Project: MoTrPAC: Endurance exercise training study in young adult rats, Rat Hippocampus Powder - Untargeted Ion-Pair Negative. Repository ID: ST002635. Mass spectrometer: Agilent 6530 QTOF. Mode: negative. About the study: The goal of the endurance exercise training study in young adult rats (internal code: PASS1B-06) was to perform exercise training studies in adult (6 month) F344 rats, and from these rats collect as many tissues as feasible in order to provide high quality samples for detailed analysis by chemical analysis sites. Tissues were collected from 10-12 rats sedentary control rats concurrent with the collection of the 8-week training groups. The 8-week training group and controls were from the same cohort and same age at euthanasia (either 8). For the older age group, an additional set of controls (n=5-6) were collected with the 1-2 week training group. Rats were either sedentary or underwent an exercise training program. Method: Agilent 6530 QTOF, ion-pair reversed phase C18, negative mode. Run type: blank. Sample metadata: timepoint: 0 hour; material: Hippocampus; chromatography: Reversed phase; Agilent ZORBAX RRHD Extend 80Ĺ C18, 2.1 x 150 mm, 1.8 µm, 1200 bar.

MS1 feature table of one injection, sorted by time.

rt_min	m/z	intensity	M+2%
12.89	559.020	7.7e2	-
12.89	829.042	7.4e2	-
12.91	741.041	1.3e3	-
12.91	643.047	1.3e3	-
12.91	795.034	1.2e3	-
12.91	851.046	8.5e2	-
12.93	377.192	7.5e2	-
12.93	141.017	7.0e2	-
12.93	513.036	6.9e2	-
12.94	665.029	1.1e3	-
12.96	723.040	1.6e3	-
12.96	545.024	1.5e3	-
12.96	661.027	1.2e3	-
12.96	693.031	1.2e3	-
12.96	777.052	1.1e3	-
12.96	699.046	1.0e3	-
12.96	402.341	1.0e3	-
12.96	869.059	9.5e2	-
12.96	829.030	8.5e2	-
12.96	855.040	7.6e2	-
12.96	833.028	7.1e2	-
12.96	636.008	7.0e2	-
12.98	555.353	1.6e3	-
12.98	773.035	1.3e3	-
12.98	428.278	1.2e3	-
12.98	847.037	9.0e2	-
12.98	738.034	8.3e2	-
12.98	678.018	8.2e2	-
12.98	688.044	6.9e2	-
12.98	945.033	6.8e2	-
12.99	705.054	1.6e3	-
12.99	641.033	1.5e3	-
12.99	634.037	8.2e2	-
13.01	807.029	1.3e3	-
13.01	779.042	1.2e3	-
13.01	803.041	1.0e3	-
13.01	474.979	1.0e3	-
13.01	938.139	8.5e2	-
13.01	728.042	8.4e2	-
13.01	1023.118	8.4e2	-
13.01	543.037	7.6e2	-
13.03	623.035	1.7e3	-
13.03	539.028	1.2e3	-
13.03	625.035	1.2e3	-
13.03	821.030	9.9e2	-
13.03	529.031	8.2e2	-
13.03	516.969	7.6e2	-
13.04	695.040	1.7e3	-
13.04	785.042	1.5e3	-
13.04	757.039	1.3e3	-
13.04	713.031	1.3e3	-
13.04	767.042	1.1e3	-
13.04	915.046	9.7e2	-
13.04	947.035	8.8e2	-
13.04	782.036	8.1e2	-
13.04	961.038	7.8e2	-
13.04	489.022	6.9e2	-
13.04	750.031	6.7e2	-
13.06	609.039	1.5e3	-
13.06	561.068	9.8e2	-
13.06	343.260	8.6e2	-
13.06	935.039	8.2e2	-
13.06	973.053	7.3e2	-
13.08	611.042	1.9e3	-
13.08	621.046	1.5e3	-
13.08	589.041	1.5e3	-
13.08	797.042	1.4e3	-
13.08	636.032	1.3e3	-
13.08	799.055	1.2e3	-
13.08	115.921	1.1e3	-
13.08	791.044	1.1e3	-
13.08	873.045	1.1e3	-
13.08	533.034	1.1e3	-
13.08	542.332	1.1e3	-
13.08	563.034	1.0e3	-
13.08	161.914	9.6e2	-
13.08	893.043	9.2e2	-
13.08	734.057	7.1e2	-
13.08	933.038	7.1e2	-
13.08	471.264	6.9e2	-
13.09	617.035	1.6e3	-
13.09	813.039	1.3e3	-
13.09	685.035	1.3e3	-
13.09	863.041	1.2e3	-
13.09	143.992	1.1e3	-
13.09	385.272	1.1e3	-
13.09	592.049	9.8e2	-
13.09	644.039	9.1e2	-
13.09	474.094	7.7e2	-
13.09	251.097	7.3e2	-
13.09	580.033	7.1e2	-
13.11	649.028	1.5e3	-
13.11	841.049	1.4e3	-
13.11	777.036	1.4e3	-
13.11	861.060	1.3e3	-
13.11	702.046	1.2e3	-
13.11	865.032	1.1e3	-
13.11	688.042	1.0e3	-
13.11	523.021	9.1e2	-
13.11	509.023	8.4e2	-
13.11	937.041	8.1e2	-
13.13	607.041	1.3e3	-
13.13	587.031	1.2e3	-
13.13	630.024	9.2e2	-
13.13	969.044	8.3e2	-
13.14	581.037	1.8e3	-
13.14	805.036	1.7e3	-
13.14	795.028	1.7e3	-
13.14	701.044	1.6e3	-
13.14	603.026	1.6e3	-
13.14	847.057	1.4e3	-
13.14	781.044	1.3e3	-
13.14	716.043	1.3e3	-
13.14	527.029	1.2e3	-
13.14	959.043	1.1e3	-
13.14	887.043	1.1e3	-
13.14	708.043	1.1e3	-
13.14	883.050	9.3e2	-
13.14	594.024	8.8e2	-
13.14	836.049	7.7e2	-
13.14	993.049	7.5e2	-
13.14	977.042	6.7e2	-
13.16	457.182	1.7e3	-
13.16	573.030	1.4e3	-
13.16	589.033	1.4e3	-
13.16	545.027	1.4e3	-
13.16	597.046	1.3e3	-
13.16	565.021	1.3e3	-
13.16	505.012	1.3e3	-
13.16	460.157	1.3e3	-
13.16	610.039	1.1e3	-
13.16	875.034	1.1e3	-
13.16	463.132	1.0e3	-
13.16	884.050	9.9e2	-
13.16	542.160	8.7e2	-
13.16	975.047	8.6e2	-
13.16	784.064	8.2e2	-
13.16	822.050	7.0e2	-
13.16	748.036	6.8e2	-
13.18	639.028	2.0e3	-
13.18	763.040	1.8e3	-
13.18	775.037	1.4e3	-
13.18	595.039	1.4e3	-
13.18	706.025	9.1e2	-
13.18	812.026	8.4e2	-
13.19	703.038	1.8e3	-
13.19	595.030	1.6e3	-
13.19	531.025	1.4e3	-
13.19	851.035	1.3e3	-
13.19	561.031	1.1e3	-
13.19	533.027	9.6e2	-
13.19	517.006	8.5e2	-
13.19	808.053	7.8e2	-
13.19	864.045	6.6e2	-
13.21	615.037	1.7e3	-
13.21	849.034	1.4e3	-
13.21	555.025	1.3e3	-
13.21	571.038	1.2e3	-
13.21	762.061	1.1e3	-
13.21	947.053	8.7e2	-
13.21	648.059	7.9e2	-
13.21	957.047	7.0e2	-
13.23	651.032	2.0e3	-
13.23	511.018	1.9e3	-
13.23	647.031	1.7e3	-
13.23	773.039	1.7e3	-
13.23	909.055	1.5e3	-
13.23	985.014	1.3e3	-
13.23	537.025	1.2e3	-
13.23	740.045	1.2e3	-
13.23	549.026	1.1e3	-
13.23	640.037	1.0e3	-
13.23	559.038	1.0e3	-
13.23	758.033	1.0e3	-
13.23	670.029	9.7e2	-
13.23	608.041	7.5e2	-
13.23	858.054	6.7e2	-
13.24	645.033	2.0e3	-
13.24	631.035	1.8e3	-
13.24	655.039	1.8e3	-
13.24	783.057	1.5e3	-
13.24	911.048	1.2e3	-
13.24	523.006	1.2e3	-
13.24	706.040	1.1e3	-
13.24	800.044	1.0e3	-
13.24	730.041	9.9e2	-
13.24	764.039	9.7e2	-
13.24	967.051	8.9e2	-
13.24	535.023	8.7e2	-
13.24	915.032	8.6e2	-
13.26	619.034	1.8e3	-
13.26	623.032	1.8e3	-
13.26	567.018	1.5e3	-
13.26	541.021	1.4e3	-
13.26	973.046	1.0e3	-
13.26	100.934	9.7e2	-
13.26	702.056	9.1e2	-
13.26	854.051	8.8e2	-
13.26	626.041	8.6e2	-
13.26	961.056	8.5e2	-
13.26	654.030	8.4e2	-
13.26	509.016	7.9e2	-
13.28	673.039	1.9e3	-
13.28	605.032	1.7e3	-
13.28	945.055	1.3e3	-
13.28	883.042	1.2e3	-
13.28	676.028	1.1e3	-
13.28	905.042	1.1e3	-
13.28	529.021	1.1e3	-
13.28	726.044	1.1e3	-
13.28	474.982	1.1e3	-
13.28	951.055	9.6e2	-
13.28	664.024	9.2e2	-
13.29	625.030	1.8e3	-
13.29	671.044	1.8e3	-
13.29	643.043	1.7e3	-
13.29	579.032	1.6e3	-
13.29	829.054	1.6e3	-
13.29	847.043	1.5e3	-
13.29	831.040	1.4e3	-
13.29	834.049	1.4e3	-
13.29	642.037	1.3e3	-
13.29	511.024	1.1e3	-
13.29	792.050	1.0e3	-
13.29	750.030	8.8e2	-
13.29	501.018	8.0e2	-
13.31	745.046	1.9e3	-
13.31	861.049	1.9e3	-
13.31	737.053	1.8e3	-
13.31	839.043	1.7e3	-
13.31	583.035	1.6e3	-
13.31	803.039	1.6e3	-
13.31	859.051	1.6e3	-
13.31	710.031	1.4e3	-
13.31	545.018	1.4e3	-
13.31	496.308	1.2e3	-
13.31	778.025	1.2e3	-
13.31	618.027	9.8e2	-
13.31	760.022	9.2e2	-
13.31	543.027	8.3e2	-
13.33	815.039	1.9e3	-
13.33	575.031	1.4e3	-
13.33	632.037	1.3e3	-
13.33	915.044	1.2e3	-
13.33	975.061	1.0e3	-
13.33	732.036	1.0e3	-
13.33	60.227	9.6e2	-
13.33	822.024	9.5e2	-
13.33	630.036	9.2e2	-
13.33	916.061	9.0e2	-
13.33	971.063	8.9e2	-
13.33	902.054	8.2e2	-
13.33	890.057	8.1e2	-
13.33	60.265	7.4e2	-
13.33	61.132	7.0e2	-
13.33	525.030	6.9e2	-
13.33	1005.066	6.6e2	-
13.34	577.035	1.5e3	-
13.34	742.040	1.5e3	-
13.34	676.047	1.2e3	-
13.34	571.034	1.2e3	-
13.34	969.059	1.0e3	-
13.34	888.051	9.8e2	-
13.36	627.032	1.7e3	-
13.36	559.019	1.4e3	-
13.36	666.033	1.3e3	-
13.36	933.049	1.2e3	-
13.36	979.052	1.2e3	-
13.36	896.058	7.2e2	-
13.38	819.047	2.0e3	-
13.38	593.027	2.0e3	-
13.38	811.043	2.0e3	-
13.38	687.041	1.9e3	-
13.38	845.038	1.7e3	-
13.38	911.030	1.3e3	-
13.38	925.049	1.3e3	-
13.38	923.051	1.3e3	-
13.38	628.038	1.2e3	-
13.38	716.036	1.2e3	-
13.38	724.049	1.2e3	-
13.38	800.061	1.1e3	-
13.39	639.038	1.8e3	-
13.39	387.026	1.5e3	-
13.39	545.012	1.3e3	-
13.39	949.058	1.2e3	-
13.39	884.052	1.1e3	-
13.39	515.019	1.1e3	-
13.39	1009.064	9.1e2	-
13.41	834.059	1.8e3	-
13.41	617.019	1.7e3	-
13.41	597.027	1.4e3	-
13.41	941.072	1.3e3	-
13.41	670.038	1.2e3	-
13.41	1007.067	1.1e3	-
13.41	612.033	1.0e3	-
13.41	541.015	1.0e3	-
13.41	882.058	1.0e3	-
13.41	539.026	8.2e2	-
13.41	1040.045	7.3e2	-
13.43	667.030	1.9e3	-
13.43	458.238	1.7e3	-
13.43	635.036	1.7e3	-
13.43	537.016	1.7e3	-
13.43	939.058	1.5e3	-
13.43	617.031	1.5e3	-
13.43	581.020	1.4e3	-
13.43	585.026	1.4e3	-
13.43	768.053	1.2e3	-
13.43	497.017	8.1e2	-
13.44	469.029	2.1e3	-
13.44	891.052	2.1e3	-
13.44	853.043	2.0e3	-
13.44	569.024	1.8e3	-
13.44	631.029	1.8e3	-
13.44	581.027	1.6e3	-
13.44	913.055	1.6e3	-
13.44	607.026	1.6e3	-
13.44	656.050	1.5e3	-
13.44	720.044	1.4e3	-
13.44	573.015	1.2e3	-
13.44	732.047	1.2e3	-
13.44	646.044	1.1e3	-
13.44	571.014	1.1e3	-
13.44	531.019	1.1e3	-
13.44	846.063	1.1e3	-
13.44	947.064	1.0e3	-
13.44	561.024	1.0e3	-
13.44	547.030	9.6e2	-
13.44	948.082	7.2e2	-
13.46	613.028	2.0e3	-
13.46	615.028	1.9e3	-
13.46	718.050	1.7e3	-
13.46	915.058	1.5e3	-
13.46	694.048	1.5e3	-
13.46	895.053	1.5e3	-
13.46	579.015	1.4e3	-
13.46	708.033	1.4e3	-
13.46	764.040	1.3e3	-
13.46	565.021	1.3e3	-
13.46	513.994	1.2e3	-
13.46	590.021	1.1e3	-
13.46	870.063	1.1e3	-
13.46	516.967	7.9e2	-
13.48	611.031	1.9e3	-
13.48	919.051	1.9e3	-
13.48	672.040	1.8e3	-
13.48	744.054	1.4e3	-
13.48	846.048	1.3e3	-
13.48	630.027	1.2e3	-
13.48	714.043	1.2e3	-
13.48	519.018	1.1e3	-
13.48	517.021	1.0e3	-
13.48	610.028	1.0e3	-
13.48	507.014	8.1e2	-
13.48	1005.048	7.2e2	-
13.49	855.052	2.0e3	-
13.49	899.052	1.9e3	-
13.49	843.051	1.8e3	-
13.49	901.058	1.8e3	-
13.49	621.038	1.7e3	-
13.49	893.050	1.7e3	-
13.49	929.056	1.6e3	98
13.49	917.054	1.5e3	-
13.49	752.041	1.3e3	-
13.49	802.062	1.3e3	-
13.49	838.055	1.3e3	-
13.49	854.047	1.3e3	-
13.49	816.063	1.2e3	-
13.49	852.064	1.2e3	-
13.49	973.080	9.3e2	-
13.49	985.059	9.1e2	-
13.49	624.035	8.7e2	-
13.49	908.074	7.8e2	-
13.51	873.054	2.0e3	-
13.51	806.058	1.9e3	-
13.51	589.025	1.6e3	-
13.51	718.033	1.5e3	-
13.51	748.053	1.4e3	-
13.51	648.035	1.4e3	-
13.51	750.035	1.2e3	-
13.51	864.050	1.1e3	-
13.51	598.028	1.1e3	-
13.51	898.068	1.1e3	-
13.51	624.027	7.9e2	-
13.53	649.022	2.0e3	-
13.53	605.022	1.9e3	-
13.53	655.021	1.9e3	-
13.53	889.058	1.8e3	-
13.53	629.023	1.8e3	-
13.53	728.041	1.4e3	-
13.53	559.018	1.4e3	-
13.53	553.016	1.3e3	-
13.53	936.072	1.1e3	-
13.53	561.019	1.1e3	-
13.53	612.047	1.0e3	-
13.53	950.098	8.9e2	-
13.54	840.053	1.8e3	-
13.54	742.045	1.8e3	-
13.54	712.047	1.7e3	-
13.54	716.044	1.7e3	-
